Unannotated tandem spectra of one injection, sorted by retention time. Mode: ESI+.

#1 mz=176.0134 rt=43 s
<pre>
> (55.9347, 100)
> (56.9651, 94)
> (57.0702, 57)
> (71.9295, 12)
> (72.9371, 26)
> (73.9914, 11)
> (97.0075, 19)
> (125.0027, 14)
> (128.9509, 14)
> (146.9614, 14)
</pre>

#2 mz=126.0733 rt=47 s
<pre>
> (56.9651, 100)
> (71.9519, 14)
> (84.9597, 70)
> (93.0367, 4)
> (102.9703, 22)
> (120.9809, 12)
</pre>

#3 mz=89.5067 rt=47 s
<pre>
> (55.9348, 25)
> (56.9651, 100)
> (57.9352, 6)
> (72.9373, 24)
> (87.0257, 3)
</pre>

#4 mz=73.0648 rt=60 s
<pre>
> (55.0546, 100)
</pre>

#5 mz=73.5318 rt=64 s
<pre>
> (55.0545, 7)
> (58.9981, 100)
> (59.5214, 43)
> (59.9989, 12)
> (60.0218, 4)
> (60.5201, 3)
> (60.9956, 6)
> (64.9548, 9)
> (68.5265, 27)
> (71.0291, 34)
</pre>

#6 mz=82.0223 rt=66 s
<pre>
> (56.9651, 100)
> (58.9982, 30)
> (60.9198, 3)
> (71.0291, 8)
> (77.0084, 14)
</pre>

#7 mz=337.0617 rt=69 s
<pre>
> (62.9819, 7)
> (80.9479, 14)
> (82.9450, 5)
> (132.0033, 16)
> (146.0188, 6)
> (175.0457, 5)
> (203.0766, 5)
> (204.0248, 9)
> (279.0574, 5)
> (337.0618, 100)
</pre>

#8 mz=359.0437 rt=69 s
<pre>
> (62.9820, 19)
> (96.9220, 26)
> (114.8923, 4)
> (132.0032, 12)
> (199.9907, 9)
> (204.0243, 6)
> (232.8961, 8)
> (269.0484, 21)
> (301.0390, 5)
> (359.0437, 100)
</pre>

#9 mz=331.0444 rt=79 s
<pre>
> (56.9651, 100)
> (71.9521, 4)
> (199.0745, 3)
> (243.0652, 2)
> (287.0549, 10)
> (305.0650, 3)
</pre>

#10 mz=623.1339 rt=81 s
<pre>
> (56.9651, 100)
> (72.9597, 5)
> (128.0019, 4)
> (142.0173, 4)
> (287.0547, 8)
> (305.0653, 4)
> (331.0448, 60)
> (332.0468, 5)
> (349.0531, 5)
> (623.1355, 17)
</pre>

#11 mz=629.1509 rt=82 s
<pre>
> (62.9820, 6)
> (132.0035, 5)
> (315.0798, 17)
> (337.0618, 100)
> (338.0650, 11)
> (629.1497, 13)
</pre>

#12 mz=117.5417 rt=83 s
<pre>
> (55.0546, 39)
> (56.0499, 4)
> (57.0576, 12)
> (72.0808, 100)
</pre>

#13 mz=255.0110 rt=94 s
<pre>
> (51.0233, 7)
> (53.0389, 4)
> (55.0547, 3)
> (56.9651, 100)
> (57.0703, 4)
> (73.9914, 4)
> (83.0855, 4)
> (231.9949, 24)
> (250.0057, 31)
</pre>

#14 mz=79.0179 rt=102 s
<pre>
> (56.9651, 100)
> (59.9666, 2)
> (61.0110, 16)
> (62.0188, 3)
> (62.9902, 6)
> (63.9980, 56)
> (79.0212, 54)
</pre>

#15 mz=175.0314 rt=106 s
<pre>
> (55.9348, 11)
> (56.9651, 100)
> (70.0651, 5)
> (84.9599, 14)
> (97.0077, 33)
> (102.9708, 4)
> (103.0212, 5)
> (119.0016, 3)
> (125.0026, 12)
> (158.0025, 3)
</pre>

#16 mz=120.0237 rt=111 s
<pre>
> (50.0156, 3)
> (56.9652, 19)
> (61.9279, 3)
> (65.0388, 4)
> (75.0531, 3)
> (78.9971, 6)
> (91.0541, 4)
> (97.0077, 100)
> (120.0235, 32)
</pre>

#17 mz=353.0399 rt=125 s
<pre>
> (55.9347, 8)
> (56.9651, 100)
> (62.9292, 9)
> (71.9516, 8)
> (84.9597, 23)
> (193.0033, 21)
> (211.0136, 21)
> (220.9987, 54)
> (239.0096, 33)
> (251.0094, 6)
</pre>

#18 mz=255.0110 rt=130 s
<pre>
> (51.0233, 5)
> (55.9346, 11)
> (56.9651, 100)
> (57.0702, 7)
> (73.9913, 4)
> (95.0490, 4)
> (219.2088, 4)
> (230.9928, 18)
> (231.9953, 34)
> (250.0054, 35)
</pre>

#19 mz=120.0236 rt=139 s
<pre>
> (56.9651, 18)
> (59.0684, 4)
> (59.9305, 4)
> (78.9971, 8)
> (91.0543, 5)
> (97.0077, 100)
> (120.0237, 50)
</pre>

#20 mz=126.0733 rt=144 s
<pre>
> (56.9651, 100)
> (71.9519, 15)
> (84.9597, 83)
> (93.0366, 6)
> (102.9703, 25)
> (120.9808, 12)
</pre>

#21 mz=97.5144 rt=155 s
<pre>
> (55.9347, 81)
> (56.9427, 3)
> (56.9651, 100)
> (72.9372, 61)
> (74.0404, 3)
> (76.8828, 3)
> (90.9479, 25)
</pre>

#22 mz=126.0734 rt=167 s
<pre>
> (56.9651, 100)
> (71.9520, 15)
> (84.9597, 84)
> (93.0367, 9)
> (102.9703, 26)
> (120.9809, 13)
</pre>

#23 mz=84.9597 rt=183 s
<pre>
> (56.9651, 100)
> (70.8922, 2)
> (71.9520, 15)
> (77.0172, 3)
> (84.9596, 16)
</pre>

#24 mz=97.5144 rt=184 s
<pre>
> (53.9396, 3)
> (55.9348, 67)
> (56.9425, 5)
> (56.9651, 100)
> (72.9372, 49)
> (90.9477, 21)
</pre>

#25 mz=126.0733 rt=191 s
<pre>
> (56.9651, 100)
> (71.9520, 14)
> (84.9598, 74)
> (93.0368, 9)
> (102.9703, 23)
> (120.9810, 11)
</pre>

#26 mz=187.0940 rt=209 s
<pre>
> (55.0546, 4)
> (55.9348, 100)
> (56.9424, 10)
> (56.9651, 49)
> (57.0702, 45)
> (72.9373, 21)
> (90.9477, 13)
> (146.9608, 4)
> (163.9410, 5)
> (187.0945, 23)
</pre>

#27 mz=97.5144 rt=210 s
<pre>
> (53.9394, 2)
> (55.9347, 69)
> (56.9651, 100)
> (72.9372, 39)
> (90.9479, 17)
> (95.9845, 2)
</pre>

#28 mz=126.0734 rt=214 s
<pre>
> (56.9651, 100)
> (71.9520, 15)
> (84.9597, 67)
> (93.0367, 10)
> (102.9703, 24)
> (120.9809, 11)
</pre>

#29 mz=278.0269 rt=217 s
<pre>
> (50.0661, 5)
> (56.9651, 100)
> (59.0407, 5)
> (91.9245, 8)
> (231.9960, 25)
> (236.0712, 11)
> (250.0050, 27)
> (252.1761, 7)
</pre>

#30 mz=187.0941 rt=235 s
<pre>
> (55.9348, 100)
> (56.9426, 15)
> (56.9651, 68)
> (57.0702, 42)
> (72.9372, 33)
> (90.9478, 15)
> (123.9453, 7)
> (128.9507, 6)
> (163.9403, 7)
> (187.0939, 26)
</pre>

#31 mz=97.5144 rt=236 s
<pre>
> (53.9393, 2)
> (55.9347, 56)
> (56.9426, 3)
> (56.9651, 100)
> (60.0189, 2)
> (72.9373, 45)
> (90.9477, 19)
</pre>

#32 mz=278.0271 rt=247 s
<pre>
> (55.9348, 7)
> (56.9651, 100)
> (109.9073, 4)
> (120.0807, 5)
> (132.0658, 8)
> (187.8756, 4)
> (231.9955, 41)
> (236.0714, 24)
> (250.0061, 47)
> (272.2454, 5)
</pre>

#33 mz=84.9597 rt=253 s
<pre>
> (53.0025, 3)
> (56.9651, 100)
> (71.9519, 13)
> (84.9598, 17)
</pre>

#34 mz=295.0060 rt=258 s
<pre>
> (55.9347, 6)
> (56.9651, 100)
> (167.0013, 15)
> (185.0121, 47)
> (187.0283, 5)
> (203.0225, 4)
> (248.9736, 25)
> (266.9847, 37)
> (271.9880, 7)
> (290.0029, 5)
</pre>

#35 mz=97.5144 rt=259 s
<pre>
> (55.9347, 46)
> (56.9651, 100)
> (71.9401, 2)
> (72.9372, 32)
> (90.9478, 16)
</pre>

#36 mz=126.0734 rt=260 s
<pre>
> (56.9651, 100)
> (71.9519, 13)
> (75.0261, 2)
> (84.9597, 77)
> (93.0367, 12)
> (102.9703, 24)
> (120.9808, 12)
</pre>

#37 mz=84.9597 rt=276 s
<pre>
> (51.9143, 2)
> (53.0025, 4)
> (56.9651, 100)
> (71.9520, 15)
> (84.9596, 23)
</pre>

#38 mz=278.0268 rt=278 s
<pre>
> (55.9348, 8)
> (56.9651, 100)
> (91.9247, 4)
> (112.0384, 5)
> (178.9651, 4)
> (231.9949, 48)
> (236.0719, 17)
> (250.0061, 33)
> (255.0119, 9)
> (274.3357, 5)
</pre>

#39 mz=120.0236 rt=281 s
<pre>
> (52.9957, 6)
> (56.9651, 38)
> (78.9971, 7)
> (97.0077, 100)
> (98.9301, 6)
> (120.0235, 40)
</pre>

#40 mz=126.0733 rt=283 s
<pre>
> (56.9651, 100)
> (71.9520, 16)
> (84.9597, 77)
> (93.0367, 14)
> (102.9703, 21)
> (120.9809, 11)
</pre>

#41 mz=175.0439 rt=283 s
<pre>
> (55.9347, 18)
> (56.9652, 100)
> (57.0702, 4)
> (58.0655, 5)
> (74.9757, 4)
> (91.9217, 4)
> (97.0076, 29)
> (106.9919, 4)
> (125.0026, 13)
> (158.0030, 3)
</pre>

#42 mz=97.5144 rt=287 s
<pre>
> (55.9347, 32)
> (56.9651, 100)
> (71.9438, 2)
> (72.9371, 23)
> (90.9475, 9)
</pre>

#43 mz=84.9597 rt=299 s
<pre>
> (53.0026, 3)
> (56.9651, 100)
> (71.9519, 13)
> (84.9597, 18)
</pre>

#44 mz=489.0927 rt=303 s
<pre>
> (62.9819, 10)
> (118.9713, 3)
> (421.1053, 100)
> (422.1087, 13)
> (489.0928, 16)
</pre>

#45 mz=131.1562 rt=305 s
<pre>
> (57.0702, 100)
> (74.0965, 58)
> (99.0440, 11)
</pre>

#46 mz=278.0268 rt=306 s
<pre>
> (55.9347, 4)
> (55.9493, 2)
> (56.9651, 100)
> (73.9913, 7)
> (213.9842, 3)
> (231.9946, 41)
> (236.0708, 13)
> (250.0048, 35)
> (254.0225, 3)
> (255.0092, 3)
</pre>

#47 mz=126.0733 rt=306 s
<pre>
> (56.9651, 100)
> (71.9519, 12)
> (75.0258, 3)
> (84.9597, 75)
> (91.9223, 2)
> (93.0367, 20)
> (102.9702, 25)
> (120.9808, 10)
</pre>

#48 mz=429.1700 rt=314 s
<pre>
> (60.0067, 3)
> (74.8870, 2)
> (87.9890, 3)
> (103.0393, 4)
> (171.1371, 3)
> (187.1704, 3)
> (291.2517, 3)
> (429.1706, 100)
</pre>

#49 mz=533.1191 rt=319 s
<pre>
> (62.9819, 15)
> (67.0446, 2)
> (70.0244, 2)
> (118.9714, 5)
> (240.0534, 2)
> (278.2798, 3)
> (465.1317, 100)
> (466.1378, 17)
> (474.5158, 3)
> (533.1182, 23)
</pre>

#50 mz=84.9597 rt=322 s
<pre>
> (53.0026, 4)
> (56.0498, 2)
> (56.9651, 100)
> (71.9520, 14)
> (84.9597, 14)
</pre>

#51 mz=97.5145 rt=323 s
<pre>
> (55.9347, 26)
> (56.9651, 100)
> (72.9371, 18)
> (90.9477, 7)
</pre>

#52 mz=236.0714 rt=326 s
<pre>
> (55.9347, 29)
> (56.9652, 100)
> (72.9374, 6)
> (73.9914, 10)
> (91.9216, 11)
> (91.9267, 7)
> (194.7944, 6)
> (231.9960, 13)
> (236.0712, 9)
</pre>

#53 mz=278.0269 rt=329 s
<pre>
> (55.9347, 4)
> (56.9651, 100)
> (62.9797, 3)
> (73.9916, 3)
> (134.8588, 3)
> (231.9955, 40)
> (236.0717, 13)
> (250.0060, 40)
> (255.0105, 6)
> (273.0226, 4)
</pre>

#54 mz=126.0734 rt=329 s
<pre>
> (56.9651, 100)
> (71.9520, 16)
> (84.9597, 79)
> (93.0368, 22)
> (102.9703, 21)
> (120.9811, 9)
</pre>

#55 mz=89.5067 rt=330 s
<pre>
> (55.9347, 27)
> (56.9651, 100)
> (59.6439, 2)
> (72.9371, 12)
</pre>

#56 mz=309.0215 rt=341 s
<pre>
> (56.9651, 100)
> (181.0174, 11)
> (184.0050, 13)
> (199.0275, 74)
> (212.8084, 8)
> (217.0385, 10)
> (262.9910, 57)
> (281.0008, 43)
> (304.0193, 8)
> (306.3054, 9)
</pre>

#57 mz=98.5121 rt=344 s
<pre>
> (52.9986, 5)
> (55.9347, 30)
> (56.9651, 100)
> (63.0293, 6)
> (72.9372, 14)
> (90.9472, 10)
</pre>

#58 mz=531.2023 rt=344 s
<pre>
> (91.9226, 8)
> (103.0389, 16)
> (263.9675, 4)
> (343.1137, 4)
> (531.2027, 100)
</pre>

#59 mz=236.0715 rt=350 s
<pre>
> (50.0370, 5)
> (55.9347, 14)
> (56.9651, 100)
> (67.9440, 5)
> (73.9914, 8)
> (91.9246, 24)
> (231.9948, 42)
> (236.0719, 13)
</pre>

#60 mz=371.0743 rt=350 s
<pre>
> (53.8917, 5)
> (62.9818, 25)
> (198.9644, 16)
> (371.0742, 100)
</pre>

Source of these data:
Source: Homo sapiens
Instrument: Q Exactive
Study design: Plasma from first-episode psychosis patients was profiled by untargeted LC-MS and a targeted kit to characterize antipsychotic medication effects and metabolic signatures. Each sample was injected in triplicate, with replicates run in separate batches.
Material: plasma
Clinical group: first episode psychosis
Dataset: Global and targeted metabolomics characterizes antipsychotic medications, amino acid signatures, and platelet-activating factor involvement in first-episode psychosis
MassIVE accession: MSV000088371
